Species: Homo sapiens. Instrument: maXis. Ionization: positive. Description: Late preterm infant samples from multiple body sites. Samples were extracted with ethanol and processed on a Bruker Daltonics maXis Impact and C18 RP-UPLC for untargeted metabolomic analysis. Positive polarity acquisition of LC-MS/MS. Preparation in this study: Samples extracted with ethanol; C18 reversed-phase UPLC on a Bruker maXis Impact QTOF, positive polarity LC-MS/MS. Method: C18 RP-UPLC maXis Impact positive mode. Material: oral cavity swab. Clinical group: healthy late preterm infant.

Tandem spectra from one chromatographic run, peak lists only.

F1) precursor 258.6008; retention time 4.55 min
- intense: 105.0334; 197.0104; 215.0205
- moderate: 163.0739; 179.0000
- faint: 95.0483; 106.0372; 133.0180; 160.9905; 211.0263; 216.0241

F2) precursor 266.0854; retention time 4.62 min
- intense: 105.0329; 150.9827; 168.9922; 253.0126
- moderate: 132.9727; 148.9883; 209.0242; 212.9824; 230.9938
- faint: 95.0495; 130.9780; 151.9845; 163.0734; 169.9967; 182.9717; 191.0132; 194.9732; 200.9801; 205.0140; 207.0299; 213.9868; 229.9853

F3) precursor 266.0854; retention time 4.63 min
- intense: 105.0336; 150.9828; 168.9936
- moderate: 146.9726; 148.9900; 151.9849; 191.0116; 207.0318; 209.0239; 212.9823; 253.0140
- faint: 95.0500; 106.0384; 130.9786; 132.9744; 154.9793; 163.0724; 167.9846; 182.9716; 194.9706; 215.0188; 230.9942

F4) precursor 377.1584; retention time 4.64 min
- intense: 105.0331; 197.0101; 215.0212; 258.0992; 295.0832
- moderate: 145.0699; 160.9903; 178.9980; 191.0565; 197.0816; 209.0667; 259.1033; 277.0753; 296.0864; 313.0938
- faint: 198.0141; 206.0891; 216.0263; 233.0303; 314.0938; 319.0464; 375.1738

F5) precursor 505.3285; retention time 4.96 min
- intense: 505.3284
- moderate: 503.2945
- faint: 121.1019; 125.0950; 135.1160; 163.1103; 181.1192; 189.1100; 191.1066; 209.1179; 227.1263; 228.1307; 245.1353; 261.1078; 283.1477; 301.1647; 453.2520; 454.2499; 471.2600; 502.2776; 503.2153; 503.2532

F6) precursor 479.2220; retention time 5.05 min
- intense: 479.2192
- moderate: 477.2387; 477.2764
- faint: 121.1025; 145.0994; 147.1167; 149.0926; 151.1118; 175.1463; 215.0213; 233.0716; 233.1093; 249.1087; 281.1795; 307.1510; 476.2719

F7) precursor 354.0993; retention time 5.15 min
- intense: 95.0841; 149.0923; 151.0741; 152.0625; 267.1203

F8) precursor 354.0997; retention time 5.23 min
- intense: 215.0179; 354.0989
- moderate: 105.0382; 105.0650; 121.0281; 134.1055; 149.0556; 151.1087; 153.0889; 163.1114

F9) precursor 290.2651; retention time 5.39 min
- intense: 242.2444; 290.2657
- moderate: 88.0753; 243.2492
- faint: 105.0696; 118.0833; 119.0859; 137.0923; 272.2487

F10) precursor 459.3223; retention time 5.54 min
- intense: 459.3237
- moderate: 457.2490
- faint: 81.0677; 83.0509; 111.0774; 127.0774; 139.0731; 213.0394; 245.0602; 245.1163; 246.1193; 247.0828; 261.0399; 263.0797; 351.1581; 367.1714; 385.1890; 457.3073

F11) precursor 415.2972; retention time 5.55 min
- intense: 415.2982
- faint: 105.0329; 109.1002; 119.0854; 125.0936; 133.1015; 135.0771; 135.1123; 165.1270; 229.1406; 251.0752; 261.0358; 263.0351; 341.1615; 413.2209; 413.2877

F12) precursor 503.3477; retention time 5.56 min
- intense: 503.3481
- moderate: 501.2857; 501.3320
- faint: 91.0557; 107.0833; 119.0843; 149.0942; 173.1278; 217.0301; 261.0966; 263.0752; 317.1691; 459.2261

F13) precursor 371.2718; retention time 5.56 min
- intense: 371.2711
- moderate: 369.2910
- faint: 97.1001; 107.0852; 109.1004; 131.0817; 133.1008; 149.0580; 149.1331; 151.1100; 245.0677; 247.9287; 319.1721; 369.2611

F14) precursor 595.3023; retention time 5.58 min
- intense: 592.4055; 593.3222; 595.3009
- moderate: 307.0887; 409.2127; 592.3217; 593.4067
- faint: 125.0970; 155.1058; 209.0760; 308.0953; 336.0959; 337.1010; 351.1867; 407.1956; 576.3684; 577.2864; 591.4008

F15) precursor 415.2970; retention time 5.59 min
- intense: 415.2969
- faint: 107.0848; 119.0839; 125.0943; 131.0844; 205.0900; 247.0846; 413.2859

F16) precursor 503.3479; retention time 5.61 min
- intense: 503.3492
- moderate: 501.2838
- faint: 107.0834; 135.0817; 153.0894; 181.1186; 261.1062; 263.0782; 353.1973; 399.1480; 417.1636; 439.3163; 501.2355; 501.3293

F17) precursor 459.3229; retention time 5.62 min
- intense: 459.3234
- moderate: 457.3082
- faint: 127.1100; 131.0855; 135.1150; 137.0898; 147.1118; 151.1100; 227.1153; 245.0646; 245.1363; 259.0857; 263.0758; 337.2109; 351.1551; 457.1671; 457.2165; 457.2554

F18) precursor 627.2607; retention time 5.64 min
- intense: 227.1256; 439.1577; 624.0259; 627.2599
- moderate: 213.1091; 263.0775; 401.1467; 440.1612; 453.1744; 457.1692; 471.1843; 625.0251; 625.3103
- faint: 125.0945; 189.1093; 245.0667; 249.0631; 287.0751; 301.0891; 454.1747; 458.1758; 541.9977

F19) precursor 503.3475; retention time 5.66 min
- intense: 503.3488
- moderate: 501.2796; 501.3321
- faint: 121.0994; 125.0938; 145.0976; 227.1239; 317.1641; 367.1543; 500.1771; 501.1936

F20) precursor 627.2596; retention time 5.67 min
- intense: 624.0256; 624.2988
- moderate: 227.1233; 436.1985; 625.0295; 625.3038
- faint: 189.1091; 209.0723; 211.0890; 213.1073; 435.1933; 437.1994; 438.2107; 479.9890; 542.0018; 560.0069; 595.4321; 623.0246; 623.3021; 627.2615

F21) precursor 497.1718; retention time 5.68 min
- intense: 497.1713
- moderate: 233.0751; 381.0891
- faint: 157.0812; 234.0786; 277.0645; 305.0949; 382.0931; 383.0966

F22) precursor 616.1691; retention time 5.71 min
- intense: 616.1689
- moderate: 557.1558
- faint: 227.1251; 245.0662; 263.0769; 301.0918; 425.1787; 426.1851; 453.1732; 498.1440; 539.9938; 555.1569; 558.1577; 559.1589; 613.2819; 614.1728; 614.2880

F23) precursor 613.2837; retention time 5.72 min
- intense: 557.1553
- moderate: 425.1794; 453.1729; 558.1583; 613.2809
- faint: 227.1265; 245.0659; 263.0762; 301.0918; 426.1809; 555.1579; 611.3223

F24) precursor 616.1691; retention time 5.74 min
- intense: 616.1691
- moderate: 557.1563; 558.1590
- faint: 425.1807; 555.1606; 559.1601; 613.2843; 614.1745

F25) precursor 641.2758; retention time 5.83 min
- intense: 227.1240; 453.1725; 471.1825; 641.2767
- moderate: 263.0780; 415.1567; 454.1763; 472.1886
- faint: 228.1289; 245.0635; 264.0815; 301.0913; 319.0990; 335.2142; 337.2336; 397.1546; 453.1212; 455.1821; 467.1953; 638.3138; 639.3307; 639.3646

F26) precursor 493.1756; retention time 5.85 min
- intense: 493.1756
- moderate: 491.2894
- faint: 105.0345; 109.0661; 109.1008; 119.0856; 133.0829; 149.0594; 159.1152; 184.0678; 233.0728; 335.2100; 369.1917; 381.0873; 490.2793; 491.2448

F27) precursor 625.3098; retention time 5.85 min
- intense: 622.0205
- moderate: 539.9980; 623.0231
- faint: 477.9816; 558.0084

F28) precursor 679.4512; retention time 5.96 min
- intense: 679.4495
- moderate: 365.2237
- faint: 227.1259; 245.0425; 335.2116; 337.1003; 337.2263; 351.1479; 365.1357; 365.1888; 366.1917; 366.2247; 367.1547; 367.2071; 368.2064; 371.1851; 385.1645; 387.1742; 389.1958; 617.1660; 677.3397; 677.4283

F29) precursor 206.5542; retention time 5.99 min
- intense: 105.0332; 197.0086
- moderate: 77.0376; 95.0487; 106.0362; 150.9820; 160.9891; 168.9924; 178.9995
- faint: 117.0008; 151.9853; 198.0130

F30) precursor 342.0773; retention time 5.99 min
- intense: 105.0326; 149.0577
- moderate: 150.9821; 168.9927; 195.0070; 212.9815; 238.9969; 283.0222
- faint: 95.0481; 106.0364; 150.0612; 176.9966; 194.9715; 220.9862; 230.9921; 265.0110

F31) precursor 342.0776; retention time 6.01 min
- intense: 105.0326; 149.0579
- moderate: 150.9823; 195.0074; 212.9814; 238.9968; 283.0221
- faint: 95.0487; 106.0365; 150.0615; 168.9923; 176.9967; 194.9721; 220.9867; 230.9918; 265.0096

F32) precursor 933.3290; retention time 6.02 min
- intense: 619.2164
- moderate: 620.2195; 621.2183; 637.2263
- faint: 469.0407

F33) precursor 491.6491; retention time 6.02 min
- intense: 149.0579; 334.0918
- moderate: 105.0326; 215.0198; 335.0947; 371.0751; 475.0999
- faint: 150.0612; 197.0095; 267.0501; 285.0605; 389.0851; 476.1038

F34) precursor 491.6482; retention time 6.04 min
- intense: 105.0325; 149.0577; 334.0914
- moderate: 215.0193; 285.0601; 335.0945; 371.0748; 475.0989
- faint: 106.0360; 150.0609; 178.9992; 197.0092; 267.0496; 345.0587; 389.0845; 476.1031

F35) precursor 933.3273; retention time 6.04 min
- intense: 619.2160
- moderate: 620.2195; 621.2175
- faint: 469.0406; 637.2250

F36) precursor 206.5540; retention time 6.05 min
- intense: 105.0335; 197.0088
- moderate: 77.0379; 95.0485; 150.9816; 168.9917; 178.9996
- faint: 106.0354; 160.9888; 198.0135

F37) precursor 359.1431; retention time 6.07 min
- intense: 149.0575
- moderate: 105.0322; 150.0610

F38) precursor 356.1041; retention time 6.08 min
- intense: 105.0316; 149.0580
- moderate: 337.2039
- faint: 79.0545; 91.0552; 150.0614; 178.9983; 197.0091; 209.1518; 215.0221; 291.2330; 311.0739

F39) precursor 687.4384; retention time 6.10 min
- intense: 371.1817; 389.1927
- moderate: 353.1718; 372.1858; 390.1951; 391.1933
- faint: 335.1599; 354.1736; 369.1707; 387.1933; 687.4359

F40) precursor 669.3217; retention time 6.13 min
- intense: 371.2029; 373.2174
- moderate: 149.0575; 253.1435; 337.1031; 353.0711; 353.1937; 372.2057; 389.2139; 391.2313; 479.1891; 667.3008; 667.3832
- faint: 171.1003; 197.1841; 227.1217; 247.0821; 338.1104; 355.2072; 374.2252; 453.1693; 497.2003

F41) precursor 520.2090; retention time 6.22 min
- intense: 184.0705
- moderate: 149.0574
- faint: 185.0747; 373.2185; 517.3074

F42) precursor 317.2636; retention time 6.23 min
- intense: 149.0575
- moderate: 95.0852; 105.0323
- faint: 81.0692; 109.1002; 135.1135; 147.1152; 150.0602

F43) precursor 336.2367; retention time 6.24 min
- intense: 105.0319; 106.0359; 149.0591; 150.0625; 151.0040; 215.0188
- moderate: 149.0098; 178.9955

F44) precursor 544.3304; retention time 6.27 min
- intense: 184.0703
- moderate: 149.0575; 185.0770; 337.0972; 423.1382
- faint: 125.0919; 233.0717; 245.1350; 337.2355; 541.3018

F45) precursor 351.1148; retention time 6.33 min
- intense: 351.1138
- moderate: 311.1804
- faint: 105.0289; 127.0733; 149.0540; 247.0829; 307.1315; 329.1979; 347.2065

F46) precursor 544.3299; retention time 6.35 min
- intense: 184.0707
- moderate: 86.0953; 104.1047; 125.0948; 147.1122; 337.1041; 541.3248; 544.3275
- faint: 135.1160; 139.1086; 153.0869; 167.1046; 181.0890; 181.1161; 185.0703; 227.1245; 233.0668; 258.1052; 301.0848; 335.1249; 338.1070; 389.1860

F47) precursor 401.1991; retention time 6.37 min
- intense: 149.0571; 345.1380; 401.2009
- moderate: 105.0324; 115.9588; 133.9689; 156.0775; 289.0754; 311.1810; 327.1572; 329.1941; 399.1790
- faint: 135.1134; 155.0695; 197.0060; 215.0157; 245.0580; 263.0807; 271.0689; 309.1443; 312.1854; 341.1329

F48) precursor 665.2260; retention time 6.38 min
- intense: 337.0989; 351.1146
- moderate: 338.1031; 352.1198
- faint: 371.2047

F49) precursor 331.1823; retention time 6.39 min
- intense: 149.0578
- moderate: 105.0330; 163.0723; 331.1790
- faint: 119.0467; 150.0608

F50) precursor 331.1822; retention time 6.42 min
- intense: 149.0575
- moderate: 105.0317
- faint: 150.0607; 331.1838

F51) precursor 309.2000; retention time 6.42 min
- intense: 193.1184
- moderate: 123.0418; 165.0873; 179.1040; 194.1204
- faint: 95.0847; 105.0694; 107.0847; 149.0136

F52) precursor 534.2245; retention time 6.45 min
- intense: 149.0575
- moderate: 193.0826
- faint: 105.0322; 150.0603

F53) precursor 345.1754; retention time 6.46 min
- intense: 289.1124; 345.1741
- moderate: 105.0318; 233.0513
- faint: 151.1156; 163.0721; 215.0194; 215.0418; 271.0507; 290.1183; 343.1489

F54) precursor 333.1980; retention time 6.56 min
- intense: 149.0569
- moderate: 105.0330; 150.0614
- faint: 81.0687; 95.0477; 95.0821; 106.0353; 130.9988; 135.0750; 167.0655; 168.9887; 209.0215; 217.0722; 253.0096

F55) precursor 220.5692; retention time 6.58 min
- intense: 105.0331; 150.9807; 168.9918; 197.0089; 215.0190
- moderate: 77.0382; 95.0478; 160.9864; 178.9977; 212.9806
- faint: 106.0360; 132.9712; 148.9859; 151.9853; 154.9771; 164.9630; 166.9978; 169.9936; 182.9704; 209.0214; 216.0207

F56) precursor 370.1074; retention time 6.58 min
- intense: 105.0320; 163.0725
- moderate: 209.0225; 253.0110
- faint: 106.0353; 150.9818; 164.0753; 212.9790

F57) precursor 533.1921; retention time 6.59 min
- intense: 105.0320; 163.0724; 362.1214; 503.1284
- moderate: 215.0190; 363.1247; 399.1039; 504.1324; 521.1399
- faint: 106.0352; 164.0764; 178.9980; 197.0080; 359.0745; 505.1329

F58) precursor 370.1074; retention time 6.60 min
- intense: 105.0323
- moderate: 163.0722; 209.0228; 253.0106
- faint: 95.0471; 106.0356; 150.9804; 164.0763; 191.0110

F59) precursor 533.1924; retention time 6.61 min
- intense: 105.0320; 163.0725; 362.1225; 503.1289
- moderate: 197.0073; 215.0184; 504.1320; 505.1373; 521.1413; 531.3524
- faint: 106.0354; 149.0566; 163.0483; 164.0764; 178.9983; 213.1076; 227.1208; 255.0482; 359.0731; 363.1198; 399.1042

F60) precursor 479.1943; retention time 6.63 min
- intense: 339.2852; 479.1971
- moderate: 149.0584; 477.2773
- faint: 93.0695; 95.0853; 105.0334; 121.0645; 141.0872; 155.0095; 163.0728; 173.1266; 201.1227; 227.1280; 308.2907; 340.2847; 399.1724

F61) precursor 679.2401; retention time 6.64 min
- intense: 337.0979; 365.1286
- moderate: 163.0727; 338.1004; 366.1324; 676.3890; 676.8903; 677.3939
- faint: 89.0595; 335.2140; 379.1086

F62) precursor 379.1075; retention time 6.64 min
- intense: 105.0322; 163.0726
- moderate: 164.0765
- faint: 106.0355

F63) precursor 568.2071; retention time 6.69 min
- intense: 149.0573
- moderate: 193.0824
- faint: 105.0324; 150.0608
